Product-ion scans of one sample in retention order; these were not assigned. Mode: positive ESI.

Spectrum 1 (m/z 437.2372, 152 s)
mz,intensity
437.2361,100
261.0641,11
347.1913,10
137.0116,9
337.8363,8
371.1238,8
335.9302,8
254.0925,8
288.8530,8
314.1267,7
370.9836,7
191.8834,7
322.1823,7
328.9029,7
288.7424,6
300.9393,6
272.8537,6
290.9002,6
183.0338,6
192.9146,6
388.7971,6
277.9003,6
417.1725,5
284.7579,5
379.7578,5
337.9661,5
344.9921,5
243.1933,4
253.0724,4

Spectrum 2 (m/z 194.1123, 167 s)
mz,intensity
107.0484,100
135.0429,76
108.0524,10
80.9498,9
89.0592,8
168.9233,7
114.9473,7
133.9290,7
154.9334,6
165.9690,6
183.9140,6
101.9494,6
92.0377,6
171.9153,6
134.9417,5
81.0015,5
84.9580,5
93.0515,5
118.9745,5
127.0031,5
138.0680,4
148.9781,4
167.9173,4
147.0829,4

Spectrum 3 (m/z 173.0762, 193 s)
mz,intensity
90.9027,100
131.9291,15
97.0018,12
92.9011,11
108.9151,11
97.9451,9
132.0034,7
155.9696,7
84.9583,7
165.0696,7
90.9771,6
83.9564,6
107.0296,6
132.9188,5
88.9079,5
102.9493,4
149.9385,4

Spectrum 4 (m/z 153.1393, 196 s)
mz,intensity
153.1364,100
111.0903,19
96.0814,18
130.9667,18
97.0267,12
82.9333,11
116.0014,10
133.9567,9
125.1091,9
116.9324,8
79.0555,8
85.0376,8
110.0743,8
122.9402,8
130.0660,8
95.0817,6

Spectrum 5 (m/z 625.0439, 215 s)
mz,intensity
622.0295,100
623.0321,21
540.0048,11
477.9876,5
558.0190,4
393.9694,4
475.9945,3
413.9786,3
455.9892,2

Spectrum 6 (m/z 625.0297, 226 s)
mz,intensity
622.0295,100
623.0319,20
540.0066,13
558.0147,5
477.9892,5
393.9695,5
541.0124,3
331.9509,3
475.9944,3
455.9846,2
413.9762,2

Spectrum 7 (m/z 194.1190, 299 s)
mz,intensity
135.0441,100
107.0482,57
136.0450,16
194.1180,11
95.0518,9
107.9298,9
106.9766,8
169.0378,8
116.9300,8
125.9360,7
179.9086,6
146.0113,6
100.9369,6
133.9703,6
157.9495,6
82.9484,5
170.9775,5
97.9938,5
79.0518,5
159.0468,5
167.0197,5
152.9512,5
177.9043,5
127.9353,5
153.9619,5
110.9558,5
137.0554,5
140.0035,5
117.0705,4
149.9327,4
181.0734,4
119.0501,4
149.9635,4
90.9016,4
134.9571,4
84.9588,4

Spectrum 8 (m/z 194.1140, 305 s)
mz,intensity
135.0434,100
107.0483,70
79.0527,10
171.0281,9
149.9268,8
105.0707,8
121.0053,8
136.0477,7
84.9614,7
118.9226,7
194.1134,7
152.9330,6
109.9605,6
116.9912,6
117.0381,6
123.0455,6
149.1034,5
91.0529,5
107.9303,4
137.0498,4
158.9972,3

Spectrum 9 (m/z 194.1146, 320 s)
mz,intensity
135.0443,100
107.0483,55
178.9158,11
136.0434,9
92.8999,9
114.9190,7
150.1010,7
194.1151,7
101.9395,6
179.1119,6
179.9095,6
83.9358,6
172.9908,6
169.0732,5
97.0644,5
170.9263,5
97.9648,5
188.9218,5
168.0726,5
82.9339,5
138.9538,5
168.9256,5
108.9147,5
90.9015,4
108.0510,4
128.9368,4
149.1071,4
186.9357,4
150.9338,4
131.9978,3
167.8647,3
165.0170,3

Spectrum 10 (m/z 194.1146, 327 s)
mz,intensity
135.0439,100
107.0492,58
84.9632,10
80.9480,7
105.0692,7
140.9499,6
176.8873,6
96.0464,5
86.9465,5
94.0285,5
109.0740,5
168.8650,5
135.0075,5
139.1244,5
150.9734,4
93.9016,4
136.9561,4
194.1153,4
168.9249,4
170.1054,3
185.9315,3

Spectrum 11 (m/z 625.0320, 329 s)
mz,intensity
622.0292,100
623.0324,23
540.0044,12
477.9906,5
558.0190,5
393.9721,4
475.9928,3
455.9846,3
541.0116,3
331.9560,2

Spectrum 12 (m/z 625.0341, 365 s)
mz,intensity
622.0286,100
623.0344,20
540.0063,11
477.9900,6
558.0181,5
475.9914,3
393.9702,3
455.9859,2

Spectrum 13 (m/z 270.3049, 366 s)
mz,intensity
186.2210,100
185.2147,76
254.2517,56
145.1017,43
188.2225,37
230.0191,37
263.0976,37
252.1214,37
135.9413,34
253.0860,32
141.0008,31
89.9633,31
183.0304,30
123.1120,28
183.0080,28
184.2086,27
129.0195,26
105.0720,25
167.9160,25
169.0973,25
205.9106,25
240.8711,25
116.9873,23
133.9726,22
252.0314,21
263.8195,21
185.8819,19
148.8594,18
219.9277,15

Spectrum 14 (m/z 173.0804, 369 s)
mz,intensity
90.9038,100
92.9017,28
108.9120,11
99.0036,10
98.0627,10
91.9039,9
133.9838,8
83.0519,8
84.0447,8
133.9339,8
78.9947,7
153.9610,7
129.9340,6
131.9289,6
84.9380,6
113.9653,6
142.9799,6
150.8933,5

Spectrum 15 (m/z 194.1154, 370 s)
mz,intensity
135.0435,100
107.0488,60
194.1164,30
168.9235,15
116.9881,11
107.9272,9
102.9494,9
93.9596,9
77.0376,8
131.9228,8
141.9566,8
185.9310,8
136.0159,8
136.0622,8
151.9156,7
92.9020,7
136.9542,7
105.9535,7
136.0503,7
187.9219,7
84.9381,6
79.0532,5

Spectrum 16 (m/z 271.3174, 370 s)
mz,intensity
186.2223,100
271.3183,81
238.9184,25
197.1275,20
166.9737,20
188.9425,20
141.0909,19
227.8710,18
230.8783,18
139.0105,18
138.0810,17
93.0692,17
79.0529,16
184.2059,16
102.1228,15
105.0677,15
90.9480,15
256.2654,15
144.9574,13
131.9767,12
202.8764,11

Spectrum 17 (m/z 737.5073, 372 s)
mz,intensity
737.4978,100
493.0255,14
503.1263,14
502.8996,12
566.6198,12
614.9912,12
397.1836,12
402.7977,12
514.8412,12
133.9753,11
627.2377,11
240.9950,10
699.0888,10
523.8668,10
671.0082,10
248.8992,10
200.9572,9
356.8565,9
262.9466,9
457.8084,9
598.7117,9
640.9891,9
475.0409,8
488.0567,8
589.1350,8
690.0755,8
413.7813,8
708.8226,8
640.0114,8
529.8761,7
262.8192,7
448.0965,7
674.0111,7
734.5650,7
410.8493,6
486.9951,6

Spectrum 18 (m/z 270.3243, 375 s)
mz,intensity
186.2209,100
102.1272,35
184.2066,25
120.8923,24
84.9581,21
151.9059,19
186.9385,18
219.0557,18
175.1078,17
151.9359,17
254.2467,17
171.0835,16
146.9593,15
220.8828,14
231.0650,12
160.9945,12
204.8895,12
175.8982,11
199.8648,11
120.8594,11
214.0145,10
198.9396,10
211.0971,10

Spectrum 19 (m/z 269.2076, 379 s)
mz,intensity
186.2210,100
199.1195,39
203.8940,34
191.0181,31
187.2220,31
258.8401,29
227.0150,28
224.1145,26
141.9579,25
102.1288,24
216.8721,24
222.1344,24
118.9429,23
186.9374,23
259.0983,23
169.1364,22
102.9340,21
150.1358,21
114.9793,19
170.9130,19
259.0747,15
263.0982,14

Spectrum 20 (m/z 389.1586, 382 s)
mz,intensity
247.0440,100
323.0774,75
229.0381,54
287.0580,43
305.0670,35
211.0251,34
212.0250,30
248.0448,27
91.0548,23
269.0497,14
306.0638,12
325.0728,12
288.0625,11
253.0757,9
362.7004,9
92.0567,9
324.0739,8
84.9608,8
265.0547,8
213.0172,8
90.9768,7
288.9037,7
91.0018,7
271.0763,6
274.7711,6
229.0699,6
309.0408,5
305.8262,5
209.0460,5
231.8667,5
328.0837,5
111.0121,5
343.8291,5
231.0233,4
271.0235,4
301.8801,4

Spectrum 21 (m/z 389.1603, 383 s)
mz,intensity
247.0440,100
323.0762,74
287.0539,69
229.0346,46
248.0469,35
211.0213,30
306.0727,17
91.0531,16
212.0251,15
288.0551,14
305.0664,12
269.0423,11
173.0083,11
230.0298,10
231.0364,10
121.0286,9
186.9948,9
172.0204,9
235.1214,8
325.0780,8
243.1398,8
265.0625,8
135.9692,8
80.9479,8
117.9613,7
249.0469,7
306.8654,7
213.0342,7
171.8190,7
214.9202,7
232.0320,7
252.0544,7
324.0754,7
251.8523,6
230.0629,6
189.8653,6

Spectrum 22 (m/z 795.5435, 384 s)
mz,intensity
795.5455,100
573.8185,9
184.8917,7
226.9846,7
192.0311,7
317.8931,6
522.8136,6
456.7824,6
690.9697,6
509.0420,6
708.2507,6
717.2737,6
229.0725,5
353.7723,5
578.6396,5
480.8847,5
792.3923,5
521.2521,5
255.0569,5
395.1824,5
470.9275,5
321.1392,5
398.8380,5
409.8061,5
473.1008,5
226.9560,4
740.1610,4
117.9612,4
248.8743,4
350.7972,4
394.2882,4
474.5234,4
532.2684,4
149.0934,4
514.1750,4
678.1904,4

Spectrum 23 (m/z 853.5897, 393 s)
mz,intensity
853.5859,100
90.9758,6
373.9389,6
296.8612,6
851.0073,6
279.1277,6
375.2153,6
158.9852,6
325.2276,6
371.2301,6
138.9026,5
342.9814,5
172.0564,5
808.9743,5
747.8223,5
340.2536,4
408.9994,4
839.8788,4
828.2258,4
741.0401,4
582.8922,4
648.8108,4
805.5706,4
167.0180,4
399.1683,4
668.1460,3
436.2766,3
593.1603,3
614.1519,3
744.9840,3
387.1372,3
520.0869,3
759.9479,3
326.8058,3
372.1170,3
438.1892,3

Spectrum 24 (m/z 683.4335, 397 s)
mz,intensity
683.4351,100
144.0632,10
580.3372,9
288.9836,9
185.0565,7
335.0945,7
680.5184,7
490.2173,6
225.1866,6
362.7628,6
371.2594,6
167.0337,5
454.6939,5
550.9979,5
355.0647,5
412.0975,5
489.9412,5
570.1545,5
681.2225,5
355.2579,4
501.9207,4
215.1066,4
293.0407,4
321.2338,4
653.6987,4
674.8432,3

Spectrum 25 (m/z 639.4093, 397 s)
mz,intensity
639.4070,100
229.9677,9
410.8293,6
567.3327,6
625.3641,4
637.1011,4
267.1057,4
305.2451,4
637.3570,4
637.4016,4
399.3594,4
424.1611,4
523.1659,4
595.8298,4
191.9529,4
267.0244,4
341.2657,4
200.0977,3
575.1372,3
457.2661,3
393.2934,3
636.4191,3
308.8171,3
553.3113,2

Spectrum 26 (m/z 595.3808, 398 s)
mz,intensity
595.3782,100
501.1089,7
242.8606,6
459.7152,6
180.0649,6
281.0478,6
321.2388,5
484.6712,5
224.9824,5
282.8885,5
239.2117,5
127.0341,5
249.1471,5
158.9616,4
187.9837,4
199.0903,4
273.0963,4
306.8780,4
348.7805,4
128.9553,4
320.2439,4
327.2358,4
419.0009,4
447.0643,4
485.2008,4
509.2903,4
135.0457,3
213.1055,3
361.8897,3
204.1527,3
559.3171,3
330.1863,3
346.7880,2
593.4291,2

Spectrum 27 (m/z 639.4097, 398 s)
mz,intensity
639.4083,100
637.1125,17
317.8193,10
159.9919,8
549.1290,7
389.9200,6
559.1732,6
210.0191,5
276.8308,5
400.9297,5
474.2430,5
376.8851,5
392.9285,5
437.1856,5
134.0944,5
423.0273,5
263.0060,4
545.1320,4
636.3888,4
465.8565,4
608.1444,4
411.0874,4
439.8612,4
350.1934,3
432.8806,3
502.3566,3
636.9485,3
367.2115,3
451.0580,3
478.1555,3
305.0763,3

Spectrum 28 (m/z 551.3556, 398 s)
mz,intensity
551.3555,100
345.2466,9
147.1178,6
185.8925,5
119.0555,5
134.9957,5
139.1526,5
197.0791,5
322.9936,5
211.1122,4
392.2733,4
155.0407,4
271.0118,4
282.9564,4
372.3247,4
307.2082,4
323.1855,4
344.1273,4
184.1063,4
351.1843,4
297.0633,4
373.0793,4
465.2387,4
548.4160,4
184.9853,4
362.2156,4
409.1914,4
411.0938,4
212.1073,3
186.0893,3
250.1010,3
526.3789,3
393.0726,3
475.0979,3
548.4973,3
243.2070,2

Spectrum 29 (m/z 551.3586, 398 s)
mz,intensity
551.3547,100
184.8864,11
287.1583,11
425.2200,11
80.9471,9
180.0775,8
411.0912,8
412.0931,7
171.0257,7
505.3199,7
382.3309,7
146.0951,6
498.2790,6
465.2329,6
322.8206,6
181.0782,6
225.0451,6
242.8424,6
280.8979,6
375.1969,6
383.0292,6
549.4419,6
147.1146,6
182.8947,6
206.0538,6
392.0225,6
117.9577,5
342.7896,5
232.9573,5
115.0602,5
390.1050,5
465.1253,5
332.9718,5
456.6799,5
491.2631,5
298.3446,4

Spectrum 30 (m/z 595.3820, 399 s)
mz,intensity
595.3782,100
333.2101,15
390.6879,15
207.1387,13
234.1061,13
137.0572,13
200.9494,13
563.3450,12
322.9959,12
389.0651,12
164.9806,12
247.2346,11
320.1585,11
335.8239,11
421.2254,11
509.2915,11
512.7287,11
348.8153,10
135.0005,10
427.1713,10
467.2411,10
474.9591,10
521.3419,10
593.3942,10
323.2710,10
334.1952,10
407.1672,10
474.9937,10
560.2941,9
548.3392,8
213.0530,8
279.2298,7
309.1349,7
409.1040,7
481.7819,6
593.3353,6

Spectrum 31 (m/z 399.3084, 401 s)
mz,intensity
399.3077,100
115.9643,13
155.0369,5
117.9637,5
222.9985,3
352.9582,3
78.9838,3
222.8328,3
230.0737,3
147.0844,3
342.0503,3
139.9865,3
255.0662,3
191.0333,3
203.0149,3
142.9793,3
182.1517,3
217.0342,3
329.1905,3
135.9640,2
285.1399,2
353.3262,2
90.9767,2
117.0676,2
142.0027,2
249.1088,2
303.0058,2
203.0566,2
247.9157,2
339.1389,2
390.2105,2
353.8179,2
292.9846,2
214.0398,2
240.9052,2
354.1734,2

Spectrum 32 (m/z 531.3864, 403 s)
mz,intensity
531.3867,100
364.1663,2
284.2654,1
85.0982,1
111.1161,1
474.3377,1
283.2536,1
284.8076,1
104.9906,1
316.9726,1
345.2570,1
114.9664,1
279.2277,1
108.9551,1
342.9915,1
398.0158,1
346.7922,1
523.5755,1
473.3425,1
275.2366,1
360.7215,1
255.8322,1
320.7939,1
218.0460,1
528.1481,1
528.9459,1
304.8490,1
119.9535,1
221.0828,1
242.8394,1
395.7905,1
525.1753,1
324.9863,1
343.2198,1
164.8990,1
183.0474,1

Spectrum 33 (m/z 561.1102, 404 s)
mz,intensity
561.1044,100
195.0989,21
331.1190,14
374.1970,12
80.9475,11
346.7858,11
351.1819,11
357.0667,10
225.0567,10
325.1324,10
158.0204,10
395.2468,10
294.9401,9
181.0507,9
209.9768,9
281.3018,9
365.8898,9
484.6700,9
184.8855,8
320.2213,8
468.0607,8
451.7590,7
494.1118,7
302.0559,7
277.8396,7
395.2804,7
544.1148,7
360.7622,6
218.0751,6
559.5154,6

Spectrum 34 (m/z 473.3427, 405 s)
mz,intensity
473.3470,100
348.7809,10
282.0456,10
214.9234,9
236.9033,9
239.8915,9
442.9790,8
209.1208,7
141.1264,7
143.0879,7
284.8181,7
183.0648,7
446.1701,7
238.9979,6
392.0729,6
157.0824,6
181.0504,6
179.9151,6
227.1352,5
359.9233,5
471.3183,5
255.8572,5
107.0836,5
256.8088,5
365.1871,5
411.7901,5
213.0269,4

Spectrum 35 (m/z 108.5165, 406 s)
mz,intensity
106.0165,100
98.9618,78
101.9489,38
84.9454,31
93.0571,25
88.0037,17

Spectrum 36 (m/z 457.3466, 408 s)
mz,intensity
457.3487,100
455.3249,15
212.2047,13
184.8914,13
115.9651,8
329.2087,7
275.1130,6
333.7999,6
202.8521,6
378.7082,6
85.0645,5
140.9978,5
315.1904,5
171.0499,5
350.8094,5
229.0692,5
179.1263,5
389.1585,5
240.2393,5
303.0956,4
331.8398,4
412.3006,4
215.8681,4
260.0003,4
335.0130,3

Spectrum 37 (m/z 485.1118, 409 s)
mz,intensity
485.1069,100
429.2934,36
383.3428,26
353.1462,25
379.8747,24
268.8708,22
153.0782,21
195.0803,21
416.2684,21
227.0384,21
254.1796,21
85.0995,20
371.2442,19
311.1505,19
130.0201,18
240.2315,18
416.1747,18
216.9586,16
455.3702,16
322.1724,15
179.7854,13
353.1842,11
358.1598,10

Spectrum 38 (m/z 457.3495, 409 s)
mz,intensity
457.3487,100
173.1276,8
455.2935,8
255.1558,6
337.8176,6
349.1544,6
240.2364,6
449.0875,6
442.3173,6
234.8124,6
351.8148,5
360.9106,5
354.7957,5
411.7815,5
431.8210,4

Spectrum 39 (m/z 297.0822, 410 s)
mz,intensity
283.0288,100
266.9992,43
265.0197,39
281.0492,39
225.0454,20
267.9989,19
282.0525,18
184.8891,14
268.9948,14
284.0351,12
207.0367,11
90.9762,10
250.9846,9
227.1749,8
233.8988,8
248.9858,8
121.0325,7
285.0327,7
213.0148,6
111.0912,6
232.0479,5
160.9931,5
91.0530,5
227.0169,5
210.8886,5
124.1219,4
228.8999,4
237.1047,4
251.9849,4
76.9330,4
210.9927,4
227.1016,4
188.0206,4
266.9243,4
286.0085,4
295.2674,4

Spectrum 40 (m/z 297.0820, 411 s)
mz,intensity
225.0402,100
267.0069,97
283.0298,90
233.9026,69
265.0165,68
266.0178,52
285.0316,45
158.9646,44
281.0563,41
117.9609,38
184.8959,34
284.0368,28
226.0353,26
246.9061,26
133.9704,25
139.1114,24
107.0843,24
163.0339,24
195.1414,23
84.0648,22
90.9773,22
295.1518,22
192.9949,22
251.9122,22
249.9935,21
268.0026,21
179.0674,19
241.8631,17
186.2168,16
150.1354,16
235.8955,14
282.1611,12

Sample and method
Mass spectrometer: maXis
Method: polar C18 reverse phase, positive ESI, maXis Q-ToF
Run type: blank
Study: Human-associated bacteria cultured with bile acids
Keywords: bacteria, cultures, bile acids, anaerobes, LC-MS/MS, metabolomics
